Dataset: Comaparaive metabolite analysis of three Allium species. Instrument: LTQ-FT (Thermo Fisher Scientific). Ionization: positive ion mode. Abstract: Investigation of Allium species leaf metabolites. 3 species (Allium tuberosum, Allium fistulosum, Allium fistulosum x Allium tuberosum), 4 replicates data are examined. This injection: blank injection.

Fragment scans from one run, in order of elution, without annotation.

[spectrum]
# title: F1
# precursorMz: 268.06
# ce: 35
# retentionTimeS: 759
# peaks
83.23[2%]
95.22[4%]
167.06[2%]
168.09[3%]
183.21[4%]
191.28[4%]
202.11[5%]
204.06[13%]
205.03[3%]
211.21[3%]
212.16[2%]
225.04[4%]
226.57[5%]
227.17[29%]
239.99[32%]
244.96[8%]
249.47[7%]
250.14[21%]
251.96[64%]
253.02[100%]
254.07[4%]
267.73[3%]

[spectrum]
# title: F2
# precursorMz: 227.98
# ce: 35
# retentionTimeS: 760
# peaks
86.30[3%]
88.19[6%]
102.19[11%]
109.28[5%]
116.34[3%]
130.33[4%]
149.22[5%]
156.21[4%]
158.07[5%]
165.15[5%]
166.08[5%]
183.59[5%]
186.97[100%]
191.06[4%]
193.24[3%]
199.63[3%]
200.27[6%]
205.02[11%]
209.23[7%]
210.09[20%]
211.11[4%]
212.19[6%]

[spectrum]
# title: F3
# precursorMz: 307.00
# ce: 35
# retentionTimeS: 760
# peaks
261.01[4%]
265.98[100%]
275.99[2%]
282.98[3%]
283.61[6%]
288.96[3%]

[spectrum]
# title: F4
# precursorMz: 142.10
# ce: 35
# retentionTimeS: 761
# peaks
97.97[100%]
114.09[7%]

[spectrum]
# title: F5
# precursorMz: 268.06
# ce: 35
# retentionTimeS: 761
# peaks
95.26[4%]
151.16[3%]
166.15[5%]
175.28[6%]
202.05[4%]
204.04[20%]
212.20[4%]
222.62[6%]
223.23[5%]
224.24[4%]
225.01[6%]
226.30[6%]
227.10[53%]
235.03[4%]
236.62[4%]
240.06[50%]
244.95[14%]
247.01[5%]
249.87[36%]
251.13[17%]
252.12[74%]
252.98[100%]

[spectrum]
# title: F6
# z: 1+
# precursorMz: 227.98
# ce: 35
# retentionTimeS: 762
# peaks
102.16[2%]
186.96[100%]
204.96[4%]
210.13[4%]

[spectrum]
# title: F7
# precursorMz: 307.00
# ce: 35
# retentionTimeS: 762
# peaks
260.11[2%]
261.03[3%]
265.94[100%]
275.94[3%]
282.84[2%]
283.55[5%]
288.99[3%]

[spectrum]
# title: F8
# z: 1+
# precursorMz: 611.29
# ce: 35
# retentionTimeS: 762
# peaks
174.23[3%]
195.11[14%]
196.14[7%]
236.19[6%]
237.17[4%]
365.20[6%]
366.20[11%]
367.30[4%]
368.28[5%]
369.28[10%]
397.34[51%]
398.28[89%]
399.32[16%]
436.11[9%]
437.12[13%]
448.27[45%]
449.21[100%]
450.29[21%]
578.21[30%]
579.29[10%]
592.40[3%]
593.29[4%]

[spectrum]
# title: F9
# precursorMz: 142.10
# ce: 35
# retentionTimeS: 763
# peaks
98.00[100%]
114.06[8%]

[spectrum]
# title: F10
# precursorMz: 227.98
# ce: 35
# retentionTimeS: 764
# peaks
81.35[3%]
88.16[6%]
102.18[8%]
116.18[3%]
121.17[3%]
130.19[3%]
133.17[7%]
156.13[3%]
165.13[6%]
171.12[3%]
172.05[3%]
179.95[3%]
184.03[2%]
186.94[100%]
190.06[3%]
191.20[2%]
205.02[7%]
207.16[2%]
209.15[4%]
210.09[13%]
213.98[2%]
216.00[3%]

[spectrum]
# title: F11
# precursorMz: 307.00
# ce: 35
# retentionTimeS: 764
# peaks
260.06[2%]
261.03[3%]
265.85[100%]
275.93[2%]
283.52[5%]
289.09[2%]

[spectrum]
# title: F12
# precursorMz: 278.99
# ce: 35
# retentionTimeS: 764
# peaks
149.08[11%]
193.11[13%]
201.21[2%]
204.90[32%]
207.14[3%]
221.03[8%]
233.01[5%]
235.12[16%]
237.95[100%]
250.65[2%]
252.90[4%]
255.11[4%]
255.81[5%]
261.00[20%]
262.98[22%]
263.84[2%]
278.75[2%]

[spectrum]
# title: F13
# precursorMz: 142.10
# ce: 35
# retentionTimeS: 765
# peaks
97.99[100%]
114.03[8%]

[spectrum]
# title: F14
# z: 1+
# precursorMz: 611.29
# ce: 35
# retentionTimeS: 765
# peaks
195.17[16%]
196.21[8%]
236.17[6%]
237.20[4%]
365.19[5%]
366.19[14%]
367.28[4%]
368.22[7%]
369.28[10%]
397.23[39%]
398.28[93%]
399.36[20%]
435.29[3%]
436.13[7%]
437.19[13%]
448.21[38%]
449.19[100%]
450.29[25%]
578.27[29%]
579.25[11%]
592.43[4%]
593.28[3%]

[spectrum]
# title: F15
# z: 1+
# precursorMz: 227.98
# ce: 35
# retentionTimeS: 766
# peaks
86.16[3%]
88.13[5%]
95.34[2%]
102.19[3%]
116.25[4%]
130.18[5%]
133.42[2%]
157.29[3%]
165.05[3%]
176.15[2%]
186.95[100%]
189.87[2%]
191.02[2%]
195.18[2%]
199.68[4%]
205.02[8%]
209.13[5%]
210.08[10%]
211.03[3%]

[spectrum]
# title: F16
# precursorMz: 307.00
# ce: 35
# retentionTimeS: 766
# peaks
260.17[4%]
261.14[4%]
262.91[2%]
265.97[100%]
275.93[2%]
283.15[3%]
283.79[4%]
289.05[3%]

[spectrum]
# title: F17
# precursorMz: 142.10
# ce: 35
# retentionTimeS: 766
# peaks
97.96[100%]
113.99[8%]

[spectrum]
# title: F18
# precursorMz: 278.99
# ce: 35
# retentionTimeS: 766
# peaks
149.06[15%]
192.98[16%]
204.85[43%]
207.11[3%]
209.12[4%]
221.07[8%]
232.93[5%]
234.97[18%]
236.06[3%]
237.83[100%]
238.77[2%]
252.97[5%]
255.52[11%]
260.36[3%]
260.97[25%]
262.95[28%]
263.99[4%]

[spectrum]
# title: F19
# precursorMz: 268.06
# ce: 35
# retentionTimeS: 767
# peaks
113.06[3%]
166.03[2%]
201.91[6%]
204.04[13%]
211.27[4%]
212.31[3%]
221.96[5%]
224.20[3%]
225.07[6%]
226.42[3%]
227.14[36%]
232.51[2%]
239.99[26%]
244.97[6%]
248.99[6%]
249.98[17%]
251.93[57%]
253.00[100%]
267.90[3%]

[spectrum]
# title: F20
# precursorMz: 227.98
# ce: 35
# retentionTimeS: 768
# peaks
88.09[2%]
102.25[2%]
165.98[2%]
186.94[100%]
204.91[3%]
210.03[3%]

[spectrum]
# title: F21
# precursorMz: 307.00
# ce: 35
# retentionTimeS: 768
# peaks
265.86[100%]
282.99[2%]
283.68[4%]

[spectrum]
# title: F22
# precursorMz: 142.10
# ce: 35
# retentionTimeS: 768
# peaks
98.02[100%]
113.96[8%]

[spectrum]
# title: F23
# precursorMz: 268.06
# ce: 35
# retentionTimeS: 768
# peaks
95.23[3%]
202.04[7%]
204.05[17%]
211.32[2%]
222.00[3%]
223.00[6%]
225.04[8%]
227.06[41%]
235.81[3%]
240.02[34%]
241.10[3%]
245.00[6%]
249.24[6%]
250.05[30%]
251.01[9%]
252.05[54%]
252.95[100%]
258.51[2%]

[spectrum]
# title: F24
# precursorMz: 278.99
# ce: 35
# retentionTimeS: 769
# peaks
149.15[11%]
193.03[21%]
195.05[2%]
201.10[4%]
205.00[30%]
207.15[9%]
209.09[4%]
221.02[11%]
222.83[3%]
233.12[8%]
235.13[27%]
236.76[5%]
237.83[100%]
252.93[6%]
255.13[4%]
255.82[8%]
260.28[2%]
261.02[25%]
262.98[37%]
263.98[5%]

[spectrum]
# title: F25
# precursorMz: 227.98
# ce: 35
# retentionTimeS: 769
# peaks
88.15[9%]
102.22[7%]
109.22[3%]
121.03[3%]
130.14[3%]
134.37[2%]
170.00[3%]
172.12[2%]
182.07[3%]
184.12[3%]
185.21[2%]
186.98[100%]
189.99[3%]
193.18[9%]
200.15[3%]
205.01[9%]
209.02[4%]
210.02[6%]
210.96[3%]
212.34[5%]
213.45[3%]
216.13[4%]

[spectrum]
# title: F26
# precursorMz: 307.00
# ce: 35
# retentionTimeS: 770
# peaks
261.18[2%]
265.88[100%]
283.66[6%]

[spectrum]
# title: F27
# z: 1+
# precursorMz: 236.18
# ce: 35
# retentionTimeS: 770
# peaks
86.14[45%]
87.22[23%]
151.09[8%]
166.12[100%]
220.99[4%]

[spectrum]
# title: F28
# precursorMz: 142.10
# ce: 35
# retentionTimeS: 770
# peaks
98.01[100%]
114.06[8%]

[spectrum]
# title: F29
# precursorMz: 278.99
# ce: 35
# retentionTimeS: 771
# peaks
149.10[13%]
193.09[16%]
201.11[3%]
204.86[36%]
207.14[5%]
208.98[4%]
221.06[12%]
222.94[4%]
233.11[10%]
235.08[25%]
237.82[100%]
251.02[4%]
252.95[5%]
255.43[9%]
260.39[4%]
261.04[18%]
262.93[29%]
264.96[2%]
278.85[2%]

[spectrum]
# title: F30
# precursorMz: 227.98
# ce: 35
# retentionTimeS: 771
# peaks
88.15[5%]
102.27[6%]
109.03[3%]
116.05[5%]
121.19[5%]
130.27[3%]
134.13[4%]
156.18[4%]
166.24[3%]
172.16[7%]
181.78[3%]
184.01[8%]
186.98[100%]
196.27[3%]
199.88[11%]
205.03[10%]
208.01[4%]
209.81[16%]
211.41[4%]
214.13[4%]
219.02[8%]
222.50[3%]

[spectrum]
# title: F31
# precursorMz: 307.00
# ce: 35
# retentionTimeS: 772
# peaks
260.22[3%]
261.17[3%]
265.89[100%]
276.01[2%]
283.48[7%]
289.02[2%]

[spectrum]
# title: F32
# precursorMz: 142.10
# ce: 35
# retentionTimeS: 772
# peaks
97.97[100%]
114.06[8%]

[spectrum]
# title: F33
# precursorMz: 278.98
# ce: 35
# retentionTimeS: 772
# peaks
149.04[8%]
193.14[11%]
204.87[27%]
207.02[4%]
209.04[4%]
221.02[8%]
225.12[2%]
232.88[7%]
235.02[28%]
237.82[100%]
252.94[4%]
255.28[6%]
255.92[4%]
260.77[21%]
262.96[25%]
263.92[4%]
278.80[4%]

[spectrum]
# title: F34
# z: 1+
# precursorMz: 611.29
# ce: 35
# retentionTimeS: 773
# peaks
195.04[16%]
196.13[7%]
236.15[6%]
237.09[4%]
365.25[5%]
366.25[11%]
368.21[5%]
369.18[11%]
397.33[47%]
398.30[93%]
399.32[21%]
435.30[4%]
436.27[6%]
437.18[11%]
438.23[4%]
448.21[42%]
449.23[100%]
450.26[22%]
578.31[28%]
579.30[12%]
592.27[3%]
593.24[5%]

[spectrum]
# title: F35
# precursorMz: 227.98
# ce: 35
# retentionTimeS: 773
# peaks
86.16[4%]
88.12[13%]
102.12[5%]
116.30[8%]
121.14[2%]
130.22[5%]
144.25[4%]
165.05[6%]
184.15[9%]
185.37[3%]
186.99[100%]
189.93[3%]
191.11[7%]
195.78[3%]
200.03[4%]
205.04[7%]
209.18[13%]
210.12[14%]
211.93[3%]
212.85[4%]
214.08[3%]
219.82[4%]

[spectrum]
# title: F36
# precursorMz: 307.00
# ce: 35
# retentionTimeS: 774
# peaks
265.86[100%]
283.69[5%]

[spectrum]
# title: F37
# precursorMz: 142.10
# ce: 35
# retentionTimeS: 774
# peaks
97.99[100%]
114.01[8%]

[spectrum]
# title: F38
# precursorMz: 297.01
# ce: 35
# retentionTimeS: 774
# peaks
209.00[3%]
223.07[4%]
224.11[3%]
225.13[2%]
250.46[21%]
251.23[15%]
255.98[16%]
258.90[6%]
265.64[8%]
268.92[3%]
273.90[5%]
278.94[18%]
281.06[100%]
282.02[2%]
287.80[11%]
288.76[4%]

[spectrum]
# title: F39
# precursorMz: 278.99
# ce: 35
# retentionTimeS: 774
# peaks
149.10[11%]
193.18[12%]
204.88[33%]
207.14[3%]
209.05[3%]
220.98[7%]
233.05[4%]
234.98[21%]
237.94[100%]
252.91[4%]
255.73[5%]
260.85[27%]
262.94[28%]
263.83[3%]
278.82[3%]

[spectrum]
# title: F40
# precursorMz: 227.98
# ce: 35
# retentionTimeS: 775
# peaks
81.28[2%]
88.13[3%]
95.23[3%]
102.23[7%]
116.21[3%]
121.14[4%]
129.86[2%]
133.03[4%]
154.13[2%]
165.15[5%]
166.27[3%]
187.01[100%]
191.21[3%]
199.00[3%]
200.04[7%]
205.04[2%]
209.07[4%]
210.06[12%]

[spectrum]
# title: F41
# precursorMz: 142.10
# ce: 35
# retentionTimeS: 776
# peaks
97.98[100%]
114.07[7%]

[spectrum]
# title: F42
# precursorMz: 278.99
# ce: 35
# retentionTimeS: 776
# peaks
149.04[9%]
193.15[21%]
201.23[4%]
204.39[2%]
205.01[22%]
207.03[7%]
208.99[3%]
221.14[12%]
233.09[8%]
235.03[24%]
236.38[2%]
237.81[100%]
250.98[4%]
252.94[7%]
255.67[7%]
260.32[4%]
261.01[22%]
262.94[53%]
264.03[6%]
265.13[3%]
271.13[2%]
278.66[3%]

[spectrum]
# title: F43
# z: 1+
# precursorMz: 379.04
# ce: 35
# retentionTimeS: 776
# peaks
309.99[33%]
310.98[100%]

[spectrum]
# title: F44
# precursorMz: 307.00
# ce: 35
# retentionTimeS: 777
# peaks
265.91[100%]
283.00[3%]
283.74[4%]

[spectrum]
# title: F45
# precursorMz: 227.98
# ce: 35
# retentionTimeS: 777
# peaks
86.22[3%]
88.19[6%]
102.30[4%]
116.14[3%]
128.18[6%]
134.22[2%]
165.14[3%]
171.52[4%]
172.37[3%]
182.07[3%]
184.07[7%]
185.12[3%]
187.00[100%]
191.17[3%]
200.07[5%]
205.12[8%]
207.07[3%]
209.23[2%]
210.22[8%]
211.47[2%]
213.14[2%]
227.99[3%]

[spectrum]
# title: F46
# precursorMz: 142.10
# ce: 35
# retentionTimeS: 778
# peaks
98.02[100%]
114.05[8%]

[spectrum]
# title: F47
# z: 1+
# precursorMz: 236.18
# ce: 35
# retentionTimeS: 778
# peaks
86.16[44%]
87.26[25%]
151.19[8%]
166.08[100%]
221.23[5%]

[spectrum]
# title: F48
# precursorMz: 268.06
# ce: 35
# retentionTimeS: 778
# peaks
123.06[2%]
165.99[3%]
202.00[6%]
203.99[9%]
212.16[2%]
223.00[5%]
224.18[3%]
225.17[4%]
227.02[34%]
239.94[30%]
244.88[7%]
247.08[3%]
249.27[4%]
250.12[23%]
251.97[61%]
252.96[100%]
268.19[2%]

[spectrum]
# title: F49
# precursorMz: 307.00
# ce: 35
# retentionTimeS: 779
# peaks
265.88[100%]
283.60[6%]

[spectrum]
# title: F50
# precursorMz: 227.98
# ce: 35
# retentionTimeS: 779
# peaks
88.21[9%]
102.22[4%]
116.16[2%]
128.05[3%]
165.23[4%]
172.02[3%]
180.02[2%]
181.99[5%]
184.08[6%]
187.03[100%]
190.02[3%]
191.19[2%]
200.10[7%]
205.09[4%]
207.15[3%]
209.43[3%]
210.08[8%]
212.16[3%]

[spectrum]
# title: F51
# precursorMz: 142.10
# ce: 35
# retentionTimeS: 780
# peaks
98.01[100%]
113.99[8%]

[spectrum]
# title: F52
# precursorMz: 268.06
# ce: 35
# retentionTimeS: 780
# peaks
95.12[2%]
166.01[2%]
167.88[2%]
197.22[3%]
202.08[8%]
204.02[12%]
205.14[3%]
211.11[3%]
212.24[4%]
223.08[5%]
225.16[6%]
226.91[29%]
237.28[3%]
240.01[32%]
244.83[5%]
249.24[8%]
250.06[21%]
251.10[7%]
252.12[55%]
253.06[100%]
267.81[4%]

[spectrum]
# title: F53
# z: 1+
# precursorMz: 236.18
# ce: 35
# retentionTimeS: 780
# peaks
86.14[42%]
87.20[25%]
151.13[9%]
166.11[100%]
221.17[3%]

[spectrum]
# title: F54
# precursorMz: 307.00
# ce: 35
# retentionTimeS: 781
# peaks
260.08[2%]
261.11[2%]
265.86[100%]
283.59[8%]

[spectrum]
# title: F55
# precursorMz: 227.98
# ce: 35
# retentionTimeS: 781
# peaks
88.10[5%]
102.10[6%]
116.24[6%]
128.17[3%]
132.97[3%]
135.23[3%]
163.05[3%]
165.18[4%]
166.15[9%]
167.15[3%]
182.00[6%]
184.08[4%]
186.98[100%]
191.29[7%]
200.27[4%]
204.90[11%]
207.66[3%]
209.22[9%]
210.14[7%]
211.01[4%]
212.30[4%]
219.29[3%]

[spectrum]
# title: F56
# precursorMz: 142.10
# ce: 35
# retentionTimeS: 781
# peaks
98.00[100%]
114.10[8%]

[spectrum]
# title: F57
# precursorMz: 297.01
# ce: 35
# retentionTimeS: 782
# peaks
223.01[8%]
224.12[6%]
225.09[3%]
250.74[43%]
253.09[3%]
255.73[17%]
258.72[5%]
259.42[4%]
260.47[2%]
265.82[4%]
271.05[3%]
273.95[3%]
279.03[20%]
281.05[100%]
287.72[18%]
288.72[4%]
297.08[2%]

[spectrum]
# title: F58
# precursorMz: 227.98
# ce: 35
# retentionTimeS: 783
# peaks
88.16[8%]
95.23[3%]
100.24[4%]
101.99[7%]
116.15[3%]
121.27[5%]
130.32[4%]
133.01[3%]
135.22[4%]
158.08[4%]
159.11[2%]
166.09[6%]
184.06[3%]
187.01[100%]
191.13[4%]
195.96[2%]
199.91[3%]
205.12[7%]
207.27[3%]
209.19[6%]
210.21[8%]
212.38[2%]

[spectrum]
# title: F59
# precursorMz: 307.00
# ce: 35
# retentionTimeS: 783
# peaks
261.06[3%]
265.87[100%]
283.57[6%]

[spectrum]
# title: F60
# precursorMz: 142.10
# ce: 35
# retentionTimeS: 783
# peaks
98.01[100%]
114.06[8%]

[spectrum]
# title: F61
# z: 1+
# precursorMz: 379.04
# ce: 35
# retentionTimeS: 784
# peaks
310.01[30%]
311.02[100%]

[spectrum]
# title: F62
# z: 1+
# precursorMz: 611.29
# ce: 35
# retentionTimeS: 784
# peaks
195.11[13%]
196.19[7%]
236.16[7%]
237.22[4%]
365.13[6%]
366.26[13%]
367.24[4%]
368.38[7%]
369.28[9%]
397.28[40%]
398.29[100%]
399.37[24%]
414.24[3%]
436.16[7%]
437.15[13%]
438.19[3%]
448.18[40%]
449.20[92%]
450.35[23%]
578.27[29%]
579.26[8%]
593.34[5%]

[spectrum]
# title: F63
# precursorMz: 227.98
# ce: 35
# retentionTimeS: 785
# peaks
88.19[9%]
95.22[5%]
102.14[9%]
116.14[4%]
130.10[5%]
133.34[2%]
148.16[2%]
156.18[3%]
165.28[3%]
166.18[4%]
184.64[7%]
187.01[100%]
191.29[3%]
192.20[3%]
193.33[3%]
199.18[4%]
200.06[3%]
204.35[5%]
205.15[6%]
207.31[3%]
210.03[8%]
211.63[4%]
